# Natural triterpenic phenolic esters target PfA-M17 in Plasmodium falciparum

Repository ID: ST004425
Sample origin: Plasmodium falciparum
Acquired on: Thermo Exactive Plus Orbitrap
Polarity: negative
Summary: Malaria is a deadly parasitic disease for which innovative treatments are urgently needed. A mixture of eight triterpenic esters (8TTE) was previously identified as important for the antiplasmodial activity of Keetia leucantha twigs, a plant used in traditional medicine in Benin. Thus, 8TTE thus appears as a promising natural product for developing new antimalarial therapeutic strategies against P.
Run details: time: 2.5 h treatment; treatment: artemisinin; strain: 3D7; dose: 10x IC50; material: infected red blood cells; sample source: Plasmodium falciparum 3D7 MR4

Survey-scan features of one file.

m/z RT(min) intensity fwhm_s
344.281 17.96 2.0e6 8
515.297 17.96 1.8e6 8
526.459 17.96 1.2e6 5
389.288 17.96 1.2e6 8
353.049 17.96 8.9e5 5
320.236 17.96 8.8e5 7
475.303 17.96 8.0e5 6
348.164 17.96 7.4e5 7
557.417 17.96 3.2e6 6
531.438 17.96 2.1e6 8
366.262 17.96 1.7e6 9
514.411 17.96 1.6e6 6
301.213 17.96 1.4e6 8
285.258 17.96 1.3e6 7
591.508 17.96 9.7e5 6
487.303 17.96 9.6e5 7
489.318 17.96 8.6e5 7
458.349 17.96 8.0e5 8
360.293 17.96 6.6e5 6
496.401 17.96 6.6e5 5
583.469 17.96 5.9e5 9
470.295 17.96 5.7e5 7
380.248 17.96 5.6e5 7
567.438 17.96 5.3e5 4
584.463 17.96 4.9e5 6
497.433 17.97 3.1e6 11
514.459 17.97 2.9e6 6
483.308 17.97 1.5e6 6
282.172 17.97 1.5e6 7
289.165 17.97 1.5e6 8
492.417 17.97 1.4e6 6
555.438 17.97 8.3e5 6
482.206 17.97 6.6e5 8
486.319 17.97 5.9e5 6
326.234 17.97 5.7e5 9
344.208 17.98 1.1e6 7
528.438 17.98 7.5e5 8
359.292 17.98 7.3e5 11
289.213 17.99 4.5e6 7
653.559 17.99 9.1e5 6
500.334 17.99 7.0e5 7
302.161 17.99 6.8e5 8
453.443 17.99 6.3e5 7
417.334 17.99 4.8e5 7
384.239 18.00 1.4e6 5
635.656 18.00 6.8e5 8
360.239 18.00 6.6e5 7
357.312 18.00 6.4e5 8
501.319 18.00 6.4e5 6
252.197 18.00 5.4e5 6
569.490 18.00 5.3e5 7
542.454 18.01 2.2e6 8
357.276 18.01 5.9e5 6
428.313 18.02 5.0e6 7
357.240 18.02 6.4e5 15
496.376 18.02 4.8e5 4
466.292 18.03 2.5e6 5
508.412 18.03 1.5e6 6
318.192 18.03 1.5e6 7
511.339 18.03 1.1e6 4
312.182 18.04 5.1e6 6
553.459 18.04 2.7e6 4
257.187 18.04 2.1e6 8
344.244 18.04 1.5e6 10
543.438 18.04 1.1e6 8
340.249 18.04 1.0e6 6
345.240 18.04 5.0e5 8
328.213 18.05 3.9e6 6
485.324 18.05 1.9e6 11
524.371 18.05 9.5e5 13
447.298 18.05 9.0e5 4
396.276 18.05 6.5e5 4
524.407 18.05 6.1e5 6
285.227 18.05 4.8e5 9
382.224 18.05 4.8e5 5
527.443 18.06 1.8e6 4
529.386 18.06 9.2e5 4
326.197 18.06 7.9e5 8
582.412 18.06 7.0e5 4
466.329 18.07 2.0e6 4
565.459 18.07 1.9e6 4
511.375 18.07 1.1e6 4
328.177 18.07 1.1e6 7
388.271 18.07 7.2e5 4
601.444 18.07 7.2e5 4
278.153 18.07 5.7e5 5
387.287 18.07 5.4e5 6
408.276 18.07 4.9e5 5
485.360 18.08 1.9e6 4
274.166 18.08 1.7e6 25
264.137 18.08 1.5e6 5
457.329 18.08 1.3e6 14
523.375 18.08 8.4e5 3
365.245 18.08 8.0e5 6
452.314 18.08 6.5e5 5
284.224 18.09 1.8e6 5
275.187 18.09 6.8e5 6
368.244 18.09 5.6e5 5
310.166 18.10 1.3e6 5
369.312 18.10 1.1e6 6
493.365 18.10 6.7e5 3
441.298 18.10 6.7e5 31
495.344 18.11 3.2e6 5
386.328 18.11 8.8e5 6
301.177 18.11 7.9e5 6
439.318 18.11 3.1e6 4
483.308 18.11 1.1e6 13
331.173 18.11 8.9e5 12
434.303 18.11 7.9e5 8
525.355 18.12 3.5e6 8
469.292 18.12 2.2e6 7
262.122 18.12 8.8e5 8
459.308 18.12 8.7e5 17
596.465 18.12 8.5e5 8
497.324 18.12 7.5e5 8
400.234 18.12 7.0e5 15
499.303 18.13 2.4e6 9
538.350 18.13 5.9e5 7
324.122 18.13 5.1e5 7
482.287 18.13 4.8e5 5
506.312 18.13 4.8e5 4
475.279 18.14 4.4e6 6
253.192 18.14 1.6e6 7
308.148 18.14 1.6e6 8
485.287 18.14 7.8e5 4
386.255 18.14 7.7e5 21
346.187 18.14 6.3e5 6
284.268 18.15 1.2e6 6
480.345 18.15 1.1e6 6
465.297 18.15 8.8e5 5
413.346 18.15 7.0e5 6
491.349 18.15 6.1e5 6
473.323 18.16 3.4e6 16
284.266 18.16 1.4e6 3
454.328 18.16 8.1e5 8
288.163 18.16 6.3e5 8
287.197 18.17 2.3e6 7
540.366 18.17 2.0e6 8
284.251 18.17 1.1e6 6
284.270 18.17 5.8e5 7
300.182 18.18 3.0e6 15
424.091 18.18 1.3e6 10
261.171 18.18 1.2e6 7
315.265 18.18 7.2e5 10
556.360 18.18 5.6e5 10
439.282 18.18 5.1e5 12
569.527 18.19 2.8e6 5
484.340 18.19 2.1e6 9
443.314 18.19 1.5e6 6
284.253 18.19 1.1e6 6
539.334 18.19 7.4e5 14
482.360 18.19 5.8e5 10
471.308 18.20 3.4e6 6
332.170 18.20 2.2e6 12
256.228 18.20 9.0e5 6
624.533 18.20 7.6e5 5
529.350 18.21 4.3e6 6
470.324 18.21 1.5e6 12
457.401 18.21 8.4e5 7
542.454 18.21 5.0e5 6
270.208 18.22 5.0e6 8
523.339 18.22 4.1e6 6
362.219 18.22 1.1e6 6
512.371 18.22 6.0e5 13
438.287 18.22 4.9e5 4
317.208 18.23 4.4e6 7
282.244 18.23 1.6e6 6
451.319 18.23 9.5e5 7
509.433 18.24 4.8e5 5
284.188 18.25 4.0e6 10
255.172 18.25 2.3e6 7
593.381 18.25 1.4e6 4
303.193 18.25 1.4e6 7
411.323 18.25 5.3e5 8
397.307 18.26 3.1e6 7
468.181 18.26 4.8e5 6
395.292 18.27 2.9e6 8
527.443 18.27 1.2e6 8
315.193 18.27 5.9e5 10
564.439 18.28 7.5e5 8
468.345 18.29 1.7e6 8
499.449 18.29 1.4e6 6
497.360 18.29 1.2e6 16
270.163 18.29 8.4e5 4
529.423 18.29 7.3e5 9
278.153 18.29 5.6e5 6
250.158 18.29 4.8e5 5
368.317 18.30 1.0e6 6
506.360 18.30 8.8e5 6
513.355 18.30 8.5e5 27
285.182 18.31 1.1e6 7
328.286 18.31 1.1e6 7
283.155 18.31 7.7e5 15
298.239 18.31 5.6e5 6
310.239 18.31 4.8e5 6
442.318 18.32 1.3e6 4
470.313 18.32 1.1e6 5
353.281 18.32 7.2e5 8
469.347 18.32 4.9e5 9
421.308 18.33 2.1e6 5
454.282 18.33 1.4e6 5
294.171 18.33 1.3e6 6
425.339 18.33 1.1e6 6
453.334 18.33 8.4e5 10
285.227 18.33 5.3e5 8
256.156 18.34 4.4e6 7
437.303 18.34 4.2e6 11
301.213 18.34 1.9e6 19
284.151 18.34 1.6e6 9
456.298 18.34 1.5e6 10
332.223 18.34 1.5e6 4
286.239 18.34 1.5e6 8
453.370 18.34 8.4e5 10
474.308 18.34 8.0e5 5
338.234 18.34 7.9e5 6
481.402 18.34 7.3e5 6
481.365 18.34 6.6e5 7
468.309 18.35 4.7e6 4
469.293 18.35 2.2e6 4
412.271 18.35 1.2e6 4
438.287 18.35 1.2e6 5
526.423 18.35 1.1e6 4
452.314 18.35 9.9e5 6
530.334 18.35 6.1e5 4
314.270 18.35 4.9e5 5
268.156 18.36 4.4e6 5
536.371 18.36 1.5e6 6
260.151 18.36 1.4e6 10
277.132 18.36 7.2e5 4
251.177 18.37 1.4e6 6
573.696 18.37 6.3e5 4
266.140 18.38 3.2e6 4
493.329 18.38 7.4e5 16
312.218 18.39 2.4e6 6
468.117 18.39 1.6e6 6
440.302 18.39 6.8e5 7
458.313 18.39 5.7e5 6
476.323 18.39 5.2e5 4
262.182 18.39 5.0e5 5
532.350 18.39 4.9e5 4
311.198 18.39 2.7e6 6
482.324 18.39 7.7e5 4
459.297 18.39 7.1e5 3
293.188 18.39 6.1e5 6
335.170 18.39 5.1e5 5
451.319 18.40 3.0e6 4
296.223 18.40 1.7e6 6
543.366 18.40 1.0e6 7
487.339 18.40 7.1e5 6
344.244 18.41 2.1e6 7
528.355 18.42 3.3e6 4
481.329 18.42 2.2e6 7
937.242 18.42 1.4e6 6
509.324 18.42 1.1e6 6
556.360 18.42 5.8e5 8
346.185 18.42 5.2e5 5
539.371 18.43 1.6e6 7
628.418 18.43 5.5e5 4
483.344 18.44 8.4e5 8
369.312 18.44 7.6e5 10
523.339 18.45 3.4e6 6
334.179 18.45 1.7e6 6
557.381 18.45 1.6e6 5
352.250 18.45 1.3e6 6
567.402 18.45 7.6e5 5
404.227 18.45 7.5e5 6
553.387 18.45 7.4e5 6
612.423 18.45 6.3e5 6
545.381 18.45 5.7e5 7
288.163 18.45 4.8e5 7
595.397 18.46 1.6e6 5
541.386 18.46 1.5e6 6
384.276 18.46 4.9e5 5
571.361 18.46 4.8e5 8
358.205 18.46 4.8e5 6
368.244 18.47 1.7e6 4
428.313 18.47 1.6e6 12
598.444 18.47 7.3e5 6
262.122 18.47 6.5e5 6
528.374 18.47 4.7e5 6
495.308 18.48 8.8e5 4
315.201 18.48 8.5e5 12
596.429 18.48 5.2e5 7
526.386 18.49 1.3e6 9
469.365 18.49 8.7e5 12
335.211 18.49 6.2e5 6
525.428 18.49 5.0e5 6
270.244 18.50 1.9e6 24
360.293 18.50 9.3e5 5
382.308 18.50 6.1e5 6
332.208 18.50 6.0e5 33
601.408 18.51 5.4e5 8
328.177 18.52 1.6e6 15
250.181 18.52 6.2e5 10
294.244 18.53 8.7e5 7
318.192 18.53 6.9e5 6
529.350 18.54 2.5e6 6
362.219 18.54 2.3e6 12
510.391 18.54 1.9e6 6
319.216 18.54 8.8e5 5
331.224 18.54 6.7e5 25
331.239 18.55 6.9e5 5
512.371 18.55 6.4e5 12
284.151 18.56 2.4e6 4
285.182 18.56 1.3e6 5
345.240 18.56 1.3e6 17
313.120 18.56 5.7e5 7
512.407 18.56 4.9e5 7
581.418 18.57 1.9e6 6
583.470 18.57 9.7e5 7
442.318 18.57 8.8e5 7
253.168 18.57 6.3e5 5
498.344 18.57 5.4e5 7
569.454 18.57 4.8e5 6
318.184 18.58 4.5e6 5
573.408 18.58 4.5e6 4
511.375 18.58 3.7e6 6
567.438 18.58 3.2e6 4
567.475 18.58 3.2e6 6
565.423 18.58 2.3e6 4
330.193 18.58 2.2e6 11
539.371 18.58 2.0e6 5
346.241 18.58 1.5e6 10
572.412 18.58 1.1e6 5
370.260 18.59 2.9e6 9
525.391 18.59 1.8e6 5
510.344 18.60 8.2e5 6
470.397 18.60 5.0e5 13
266.176 18.62 3.8e6 9
252.161 18.62 2.0e6 25
655.491 18.62 1.0e6 4
439.355 18.62 7.3e5 7
481.402 18.62 6.2e5 8
384.276 18.62 5.3e5 4
352.250 18.62 5.0e5 7
451.355 18.64 2.2e6 8
444.297 18.65 1.2e6 5
458.313 18.65 8.0e5 5
312.218 18.66 3.7e6 6
306.135 18.66 3.2e6 4
269.187 18.66 1.6e6 6
376.234 18.66 1.4e6 6
353.049 18.66 6.4e5 4
299.198 18.67 1.3e6 7
291.172 18.67 1.2e6 6
492.334 18.67 1.2e6 5
352.190 18.67 8.7e5 6
338.175 18.67 7.3e5 6
354.265 18.68 1.7e6 4
422.292 18.68 1.1e6 4
373.263 18.68 1.1e6 5
438.287 18.68 8.8e5 5
512.324 18.68 7.5e5 4
526.339 18.68 7.4e5 4
522.355 18.68 6.3e5 13
587.465 18.68 4.8e5 6
346.277 18.68 4.8e6 6
497.433 18.68 2.3e6 4
267.161 18.68 2.1e6 6
439.318 18.68 1.5e6 5
345.281 18.68 1.1e6 6
564.439 18.68 9.7e5 6
280.156 18.68 9.2e5 6
302.161 18.68 8.4e5 4
309.182 18.68 7.5e5 5
497.397 18.68 6.7e5 5
264.161 18.68 6.6e5 5
436.319 18.68 5.3e5 6
288.163 18.68 5.1e5 4
337.287 18.68 5.0e5 7
354.193 18.68 4.7e5 6
456.298 18.69 3.1e6 4
388.271 18.69 2.6e6 5
397.308 18.69 2.5e6 10
294.208 18.69 2.3e6 4
350.234 18.69 1.2e6 4
310.166 18.69 7.5e5 24
314.161 18.69 7.2e5 4
610.191 18.69 6.1e5 7
292.192 18.69 5.3e5 9
462.308 18.69 5.2e5 4
423.323 18.69 4.8e5 7
501.355 18.69 4.8e5 7
531.438 18.70 3.3e6 4
310.203 18.70 3.2e6 6
305.187 18.70 1.3e6 7
292.156 18.70 9.9e5 4
531.402 18.70 7.9e5 4
589.481 18.70 6.1e5 3
374.255 18.70 6.1e5 7
251.177 18.70 6.0e5 6
282.148 18.71 3.4e6 5
566.454 18.71 1.3e6 8
475.339 18.71 1.1e6 4
474.355 18.71 7.5e5 4
434.313 18.71 7.2e5 4
343.224 18.71 6.6e5 19
268.229 18.71 6.4e5 6
489.355 18.71 4.9e5 3
334.224 18.72 3.1e6 6
